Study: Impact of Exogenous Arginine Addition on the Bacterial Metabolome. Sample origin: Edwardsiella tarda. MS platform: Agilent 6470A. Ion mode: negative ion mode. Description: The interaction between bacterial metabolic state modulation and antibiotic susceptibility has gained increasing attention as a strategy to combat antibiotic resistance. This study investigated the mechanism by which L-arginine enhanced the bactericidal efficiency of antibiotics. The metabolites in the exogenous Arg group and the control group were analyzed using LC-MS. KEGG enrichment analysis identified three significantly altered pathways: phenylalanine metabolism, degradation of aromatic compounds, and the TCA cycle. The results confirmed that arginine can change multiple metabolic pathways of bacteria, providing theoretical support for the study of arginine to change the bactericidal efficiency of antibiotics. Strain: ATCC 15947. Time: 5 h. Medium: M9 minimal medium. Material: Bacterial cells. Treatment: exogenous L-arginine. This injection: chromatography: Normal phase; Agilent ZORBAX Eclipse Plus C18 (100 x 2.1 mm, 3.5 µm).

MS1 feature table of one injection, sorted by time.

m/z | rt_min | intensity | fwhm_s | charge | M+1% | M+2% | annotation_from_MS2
311.168 | 8.68 | 4.1e6 | 10 | 1 | 20 | - | C17H27O3S-
654.225 | 8.69 | 6.2e6 | 8 | 1 | 24 | - |
117.927 | 8.69 | 3.9e6 | 15 | - | - | - |
116.920 | 8.70 | 5.8e6 | 121 | - | - | - |
100.932 | 8.71 | 1.3e7 | 2 | - | - | - |
923.515 | 8.71 | 9.7e6 | 4 | 1 | 45 | 14 |
112.568 | 8.71 | 8.7e6 | 5 | - | - | - |
453.137 | 8.71 | 7.5e6 | 2 | - | - | - |
550.187 | 8.72 | 1.3e7 | 5 | 1 | 34 | 10 |
447.416 | 8.72 | 7.8e6 | 2 | - | - | - |
438.262 | 8.72 | 6.8e6 | 5 | 1 | 25 | - |
112.816 | 8.72 | 5.0e6 | 5 | - | - | - |
117.927 | 8.72 | 4.1e6 | 20 | - | - | - |
450.263 | 8.73 | 2.1e9 | 5 | 1 | 21 | 4 |
901.534 | 8.73 | 5.6e7 | 4 | 1 | 47 | 14 |
253.217 | 8.73 | 4.5e7 | 5 | 1 | 18 | 2 |
112.566 | 8.73 | 2.4e7 | 5 | - | - | - |
131.943 | 8.73 | 6.2e6 | 97 | - | - | - |
518.250 | 8.74 | 7.4e7 | 7 | 1 | 25 | 3 |
586.237 | 8.74 | 1.1e7 | 8 | 1 | 26 | - |
466.256 | 8.74 | 5.3e6 | 5 | 1 | 25 | - |
451.302 | 8.74 | 4.0e6 | 5 | - | - | - |
116.919 | 8.75 | 6.0e6 | 3 | - | - | - |
508.267 | 8.76 | 4.0e6 | 5 | 1 | 23 | - |
455.242 | 8.80 | 9.8e7 | 6 | 1 | 25 | 5 |
523.228 | 8.81 | 3.7e6 | 6 | 1 | 28 | - |
481.257 | 8.84 | 3.1e8 | 6 | 1 | 26 | 5 |
549.244 | 8.84 | 1.3e7 | 6 | 1 | 26 | 5 |
381.204 | 8.88 | 1.2e7 | 7 | 1 | 21 | 4 | C17H34O7P-
626.331 | 8.89 | 2.1e7 | 6 | 1 | 31 | 8 |
174.955 | 8.90 | 9.7e6 | 17 | - | - | - |
242.943 | 8.90 | 3.7e6 | 16 | - | - | - |
438.262 | 8.93 | 1.4e7 | 4 | 1 | 22 | 3 |
116.919 | 8.94 | 4.6e6 | 11 | - | - | - |
395.220 | 8.95 | 4.8e8 | 6 | 1 | 19 | 4 | C18H36O7P-
227.201 | 8.95 | 5.6e7 | 7 | 1 | 17 | 1 |
463.208 | 8.95 | 3.5e7 | 6 | 1 | 21 | 4 | C19H37NaO9P-
407.220 | 8.95 | 3.4e7 | 6 | 1 | 21 | 4 | C19H36O7P-
531.195 | 8.95 | 4.3e6 | 5 | 1 | 22 | - |
466.256 | 8.98 | 5.0e6 | 6 | 1 | 26 | 4 |
100.932 | 9.02 | 1.5e7 | 17 | - | - | - |
116.069 | 9.02 | 1.2e7 | 2 | - | - | - |
461.303 | 9.04 | 5.6e6 | 4 | - | - | - |
464.278 | 9.05 | 3.0e9 | 5 | 1 | 22 | 4 |
929.565 | 9.05 | 6.8e7 | 4 | 1 | 49 | 14 | C44H87N2O14P2-
116.069 | 9.05 | 3.3e7 | 5 | - | - | - |
564.202 | 9.05 | 1.8e7 | 4 | 1 | 33 | 11 |
132.922 | 9.05 | 1.5e7 | 5 | - | - | - |
116.072 | 9.05 | 1.2e7 | 5 | - | - | - |
600.253 | 9.05 | 8.5e6 | 8 | - | - | - |
951.546 | 9.05 | 8.1e6 | 4 | 1 | 50 | 15 | C44H86N2NaO14P2-
116.320 | 9.05 | 7.5e6 | 5 | - | - | - |
492.272 | 9.05 | 6.4e6 | 5 | 1 | 26 | - |
1394.849 | 9.05 | 3.6e6 | 3 | 1 | 99 | 38 |
267.233 | 9.06 | 1.5e8 | 5 | 1 | 19 | 2 |
532.265 | 9.08 | 6.9e7 | 7 | 1 | 25 | - |
478.292 | 9.08 | 2.2e7 | 5 | 1 | 23 | 5 |
627.334 | 9.08 | 1.7e7 | 6 | 1 | 21 | 4 |
626.331 | 9.11 | 5.1e7 | 6 | - | - | - | C28H53NO12P-
522.283 | 9.11 | 4.5e6 | 4 | 1 | 26 | - |
481.257 | 9.12 | 3.6e8 | 6 | 1 | 28 | 5 |
120.314 | 9.12 | 4.3e6 | 6 | - | - | - |
549.244 | 9.13 | 9.5e6 | 5 | 1 | 25 | 5 | C23H43NaO11P-
520.265 | 9.16 | 1.1e7 | 4 | 1 | 26 | - |
174.955 | 9.16 | 7.6e6 | 9 | 1 | 4 | - |
395.220 | 9.17 | 3.9e8 | 6 | 1 | 21 | 3 | C18H36O7P-
452.279 | 9.17 | 1.5e8 | 5 | 1 | 27 | 4 |
407.220 | 9.17 | 3.2e7 | 6 | 1 | 20 | 4 | C19H36O7P-
463.207 | 9.17 | 2.0e7 | 6 | 1 | 21 | 4 |
255.232 | 9.17 | 1.0e7 | 4 | 1 | 17 | - |
112.984 | 9.17 | 4.8e7 | 10 | 1 | 3 | 1 |
116.069 | 9.21 | 1.2e7 | 2 | - | - | - |
536.298 | 9.21 | 7.1e6 | 5 | 1 | 28 | - |
532.265 | 9.22 | 5.8e7 | 4 | - | - | - |
489.222 | 9.22 | 2.2e7 | 3 | 1 | 24 | 5 | C21H39NaO9P-
493.256 | 9.22 | 4.6e6 | 5 | 1 | 31 | - |
860.506 | 9.22 | 3.9e6 | 4 | 1 | 33 | - |
100.932 | 9.24 | 1.6e7 | 16 | - | - | - |
105.309 | 9.24 | 9.0e6 | 9 | - | - | - |
105.311 | 9.24 | 4.2e6 | 8 | - | - | - |
421.236 | 9.25 | 8.0e8 | 8 | 1 | 26 | 4 | C20H38O7P-
253.217 | 9.25 | 9.9e7 | 8 | 1 | 18 | 2 |
521.159 | 9.25 | 6.2e6 | 5 | 1 | 30 | - |
267.233 | 9.26 | 8.7e7 | 6 | 1 | 17 | 2 |
461.298 | 9.26 | 1.3e7 | 6 | - | - | - |
116.322 | 9.27 | 8.7e6 | 3 | - | - | - |
464.278 | 9.28 | 3.9e9 | 6 | 1 | 22 | 4 |
929.565 | 9.28 | 1.2e8 | 5 | 1 | 51 | 16 | C44H87N2O14P2-
116.069 | 9.28 | 4.4e7 | 6 | - | - | - |
564.202 | 9.28 | 3.3e7 | 5 | 1 | 35 | 9 |
886.523 | 9.28 | 3.0e7 | 6 | 1 | 47 | 13 |
116.072 | 9.28 | 1.7e7 | 6 | - | - | - |
1394.850 | 9.28 | 6.9e6 | 5 | 1 | 77 | 28 |
951.546 | 9.28 | 6.5e6 | 6 | 1 | 51 | - | C44H86N2NaO14P2-
421.077 | 9.28 | 4.8e6 | 3 | 1 | 31 | - |
116.320 | 9.28 | 9.5e6 | 6 | - | - | - |
538.316 | 9.29 | 4.0e6 | 4 | 1 | 24 | - | C25H49NO9P-
115.919 | 9.30 | 5.9e7 | 154 | - | - | - |
492.272 | 9.30 | 1.0e7 | 6 | 1 | 25 | - |
130.943 | 9.31 | 6.1e7 | 67 | - | - | - |
533.268 | 9.31 | 1.5e7 | 10 | - | - | - |
464.082 | 9.31 | 8.5e6 | 2 | - | - | - |
600.253 | 9.31 | 7.2e6 | 10 | 1 | 24 | - |
435.209 | 9.31 | 5.3e6 | 7 | 1 | 29 | - |
293.178 | 9.31 | 3.8e6 | 9 | - | - | - |
131.943 | 9.33 | 7.3e6 | 34 | - | - | - |
116.919 | 9.33 | 6.7e6 | 24 | - | - | - |
522.283 | 9.34 | 5.6e6 | 5 | 1 | 26 | - | C24H45NO9P-
594.304 | 9.34 | 4.8e6 | 7 | 1 | 31 | 7 | C27H49NO11P-
583.351 | 9.34 | 3.8e6 | 5 | 1 | 34 | 6 |
478.293 | 9.36 | 7.6e7 | 7 | 1 | 26 | 4 |
452.279 | 9.37 | 2.2e8 | 5 | 1 | 27 | 4 |
520.265 | 9.37 | 1.4e7 | 5 | 1 | 26 | - |
546.282 | 9.37 | 6.1e6 | 13 | - | - | - | C24H46NNaO9P-
255.232 | 9.37 | 4.8e6 | 5 | 1 | 15 | - |
397.241 | 9.37 | 4.6e6 | 4 | 1 | 31 | - |
281.248 | 9.37 | 4.1e6 | 5 | 1 | 22 | - |
421.071 | 9.46 | 4.6e6 | 4 | - | - | - |
421.236 | 9.49 | 9.6e8 | 7 | 1 | 20 | 4 |
489.223 | 9.49 | 5.1e7 | 7 | 1 | 22 | 4 | C21H39NaO9P-
105.309 | 9.49 | 1.1e7 | 7 | - | - | - |
557.211 | 9.49 | 6.2e6 | 7 | 1 | 26 | - |
105.311 | 9.49 | 4.2e6 | 7 | - | - | - |
625.198 | 9.49 | 3.8e6 | 7 | 1 | 25 | - |
421.270 | 9.55 | 6.2e6 | 3 | - | - | - |
478.295 | 9.58 | 1.3e8 | 5 | 1 | 29 | 5 |
546.281 | 9.58 | 8.2e6 | 5 | 1 | 29 | 6 |
495.273 | 9.62 | 2.0e8 | 7 | 1 | 29 | 6 |
563.260 | 9.62 | 6.5e6 | 7 | 1 | 29 | 5 |
594.304 | 9.66 | 7.6e6 | 8 | 1 | 31 | 7 | C27H49NO11P-
112.984 | 9.69 | 6.1e7 | 25 | - | - | - |
581.526 | 9.70 | 1.3e7 | 22 | 1 | 40 | - |
130.943 | 9.72 | 4.1e7 | 6 | - | - | - |
116.927 | 9.75 | 3.0e7 | 6 | - | - | - |
115.919 | 9.76 | 4.7e7 | 6 | - | - | - |
112.984 | 9.78 | 6.2e7 | 5 | - | - | - |
452.278 | 9.78 | 1.7e7 | 7 | 1 | 23 | 3 |
483.273 | 9.81 | 2.1e7 | 7 | 1 | 24 | 4 |
375.275 | 9.88 | 1.4e7 | 5 | 1 | 21 | 3 |
506.288 | 9.90 | 1.0e7 | 6 | 1 | 28 | 5 |
295.264 | 9.90 | 7.6e6 | 5 | 1 | 21 | 2 |
492.311 | 9.91 | 1.2e8 | 4 | 1 | 32 | 6 |
560.297 | 9.91 | 1.1e7 | 5 | 1 | 28 | 5 |
495.273 | 9.97 | 1.8e8 | 8 | 1 | 29 | 6 |
112.986 | 9.97 | 4.3e6 | 5 | - | - | - |
563.260 | 9.99 | 8.6e6 | 8 | 1 | 27 | 6 |
575.310 | 10.03 | 8.3e6 | 6 | 1 | 25 | 5 |
108.813 | 10.05 | 5.9e6 | 2 | - | - | - |
492.274 | 10.08 | 7.4e6 | 6 | 1 | 23 | - |
483.272 | 10.09 | 2.2e7 | 5 | 1 | 28 | 5 |
509.287 | 10.09 | 1.6e7 | 6 | 1 | 27 | 6 |
116.920 | 10.09 | 7.7e6 | 18 | - | - | - |
592.325 | 10.09 | 4.5e6 | 15 | 1 | 34 | - |
108.815 | 10.09 | 4.4e6 | 8 | - | - | - |
128.948 | 10.09 | 3.6e6 | 98 | - | - | - |
435.252 | 10.10 | 9.8e8 | 9 | 1 | 22 | 4 | C21H40O7P-
267.233 | 10.10 | 9.5e7 | 9 | 1 | 20 | 2 |
503.239 | 10.10 | 6.5e7 | 10 | 1 | 26 | 4 |
108.813 | 10.10 | 1.1e7 | 8 | - | - | - |
132.922 | 10.11 | 1.8e7 | 64 | - | - | - |
492.310 | 10.12 | 2.8e8 | 5 | 1 | 30 | 5 |
130.943 | 10.12 | 6.2e7 | 52 | - | - | - |
560.297 | 10.12 | 2.3e7 | 5 | 1 | 27 | 5 |
295.263 | 10.12 | 5.1e6 | 5 | 1 | 22 | - |
571.226 | 10.13 | 1.1e7 | 11 | - | - | - |
639.214 | 10.13 | 6.2e6 | 12 | - | - | - |
928.569 | 10.13 | 4.6e6 | 4 | 1 | 52 | 18 |
628.285 | 10.13 | 4.3e6 | 5 | 1 | 28 | - | C28H48NNaO11P-
506.323 | 10.15 | 4.6e6 | 4 | 1 | 23 | 6 |
506.288 | 10.20 | 1.0e7 | 10 | 1 | 24 | 5 |
112.985 | 10.30 | 7.3e7 | 2 | - | - | - |
423.253 | 10.36 | 8.7e7 | 6 | 1 | 24 | 4 |
491.238 | 10.36 | 8.5e6 | 6 | 1 | 23 | 5 |
639.214 | 10.40 | 9.1e6 | 12 | - | - | - |
108.815 | 10.40 | 4.3e6 | 10 | - | - | - |
435.252 | 10.40 | 8.6e8 | 10 | 1 | 21 | 4 | C21H40O7P-
503.240 | 10.40 | 7.1e7 | 12 | 1 | 24 | 5 |
571.226 | 10.40 | 1.6e7 | 12 | 1 | 27 | 6 |
108.813 | 10.40 | 9.7e6 | 11 | - | - | - |
116.927 | 10.43 | 4.0e7 | 68 | - | - | - |
255.232 | 10.43 | 1.2e7 | 10 | 1 | 19 | - |
323.220 | 10.43 | 9.7e6 | 5 | 1 | 16 | - | C17H32NaO4-
435.416 | 10.43 | 5.1e6 | 4 | - | - | - |
633.450 | 10.44 | 6.9e6 | 33 | - | - | - | C34H66O8P-
707.202 | 10.46 | 4.1e6 | 13 | - | - | - |
115.919 | 10.52 | 6.6e7 | 48 | - | - | - |
509.288 | 10.53 | 1.0e7 | 11 | 1 | 26 | 7 |
403.306 | 10.57 | 4.1e6 | 5 | 1 | 27 | - |
112.984 | 10.61 | 9.0e7 | 22 | - | - | - |
112.985 | 10.69 | 9.4e7 | 8 | - | - | - |
115.919 | 10.70 | 6.9e7 | 2 | - | - | - |
130.943 | 10.70 | 6.2e7 | 2 | - | - | - |
423.253 | 10.70 | 4.2e7 | 10 | 1 | 22 | 4 | C20H40O7P-
491.239 | 10.70 | 6.2e6 | 10 | 1 | 22 | 4 |
403.306 | 10.72 | 1.4e7 | 5 | 1 | 23 | 4 |
115.920 | 10.73 | 7.3e7 | 10 | - | - | - |
449.268 | 10.81 | 4.2e7 | 9 | 1 | 24 | 4 | C22H42O7P-
517.254 | 10.81 | 6.5e6 | 9 | 1 | 25 | 6 | C23H43NaO9P-
281.248 | 10.81 | 4.3e6 | 10 | 1 | 20 | - |
492.273 | 10.84 | 6.0e6 | 35 | - | - | - |
112.984 | 10.88 | 9.9e7 | 8 | - | - | - |
112.985 | 10.91 | 9.8e7 | 2 | - | - | - |
130.943 | 10.91 | 5.7e7 | 5 | - | - | - |
130.943 | 10.99 | 6.0e7 | 10 | - | - | - |
112.984 | 11.01 | 1.0e8 | 11 | - | - | - |
512.288 | 11.03 | 3.9e6 | 37 | - | - | - |
115.919 | 11.05 | 7.3e7 | 7 | - | - | - |
306.919 | 11.07 | 4.0e6 | 52 | 1 | 5 | - |
180.972 | 11.08 | 2.2e7 | 77 | - | - | - |
452.923 | 11.08 | 2.0e7 | 54 | - | - | - |
520.910 | 11.08 | 1.5e7 | 53 | - | - | - |
656.885 | 11.08 | 6.0e6 | 49 | - | - | - |
724.873 | 11.08 | 3.7e6 | 49 | 1 | 15 | - |
112.985 | 11.10 | 1.0e8 | 7 | - | - | - |
473.282 | 11.11 | 1.2e7 | 10 | 1 | 31 | 5 | C28H42O4P-
588.898 | 11.11 | 1.1e7 | 52 | 1 | 12 | - |
609.558 | 11.11 | 5.8e6 | 12 | 1 | 38 | 9 |
115.920 | 11.12 | 7.8e7 | 7 | 1 | 0 | - |
316.948 | 11.12 | 4.0e7 | 57 | - | - | - |
248.960 | 11.12 | 3.9e7 | 74 | - | - | - |
384.936 | 11.12 | 2.6e7 | 54 | - | - | - |
695.504 | 11.12 | 5.0e6 | 13 | 1 | 52 | 16 |
449.268 | 11.15 | 3.7e7 | 11 | 1 | 24 | - | C22H42O7P-
517.254 | 11.15 | 6.1e6 | 11 | 1 | 27 | 5 | C23H43NaO9P-
130.943 | 11.17 | 6.3e7 | 5 | - | - | - |
112.985 | 11.23 | 1.0e8 | 15 | - | - | - |
115.920 | 11.27 | 7.8e7 | 7 | - | - | - |
283.264 | 11.28 | 1.1e7 | 5 | 1 | 21 | 2 |
351.251 | 11.28 | 6.0e6 | 4 | 1 | 21 | - | C19H36NaO4-
130.943 | 11.32 | 7.1e7 | 8 | - | - | - |
362.941 | 11.35 | 4.3e6 | 17 | 1 | 18 | 14 |
523.304 | 11.37 | 9.8e6 | 10 | 1 | 28 | 6 |
582.880 | 11.38 | 4.7e6 | 12 | 1 | 12 | - |
514.893 | 11.41 | 7.5e6 | 14 | - | - | - |
226.965 | 11.41 | 4.4e6 | 38 | 1 | 15 | 16 |
378.918 | 11.42 | 1.9e7 | 26 | 1 | 7 | 3 |
446.905 | 11.42 | 1.0e7 | 18 | 1 | 11 | - |
115.922 | 11.45 | 5.0e6 | 8 | - | - | - |
576.863 | 11.48 | 6.3e6 | 22 | - | - | - |
310.931 | 11.52 | 2.5e7 | 35 | - | - | - |
161.947 | 11.57 | 3.6e6 | 22 | - | - | - |
115.923 | 11.58 | 4.4e6 | 2 | - | - | - |
508.876 | 11.59 | 1.1e7 | 27 | - | - | - |
440.889 | 11.60 | 1.9e7 | 28 | - | - | - |
570.846 | 11.60 | 8.3e6 | 26 | 1 | 11 | - |
638.834 | 11.60 | 5.4e6 | 22 | 1 | 15 | - |
403.555 | 11.60 | 4.6e6 | 25 | - | - | - |
502.859 | 11.68 | 8.7e6 | 26 | 1 | 11 | - |
505.281 | 11.73 | 5.2e6 | 17 | - | - | - |
492.273 | 11.73 | 4.8e6 | 17 | 1 | 20 | - |
174.952 | 11.75 | 4.4e6 | 25 | - | - | - |
174.959 | 11.77 | 8.9e6 | 29 | - | - | - |
231.931 | 11.77 | 3.8e6 | 2 | - | - | - |
523.304 | 11.84 | 1.2e7 | 8 | 1 | 27 | 5 |
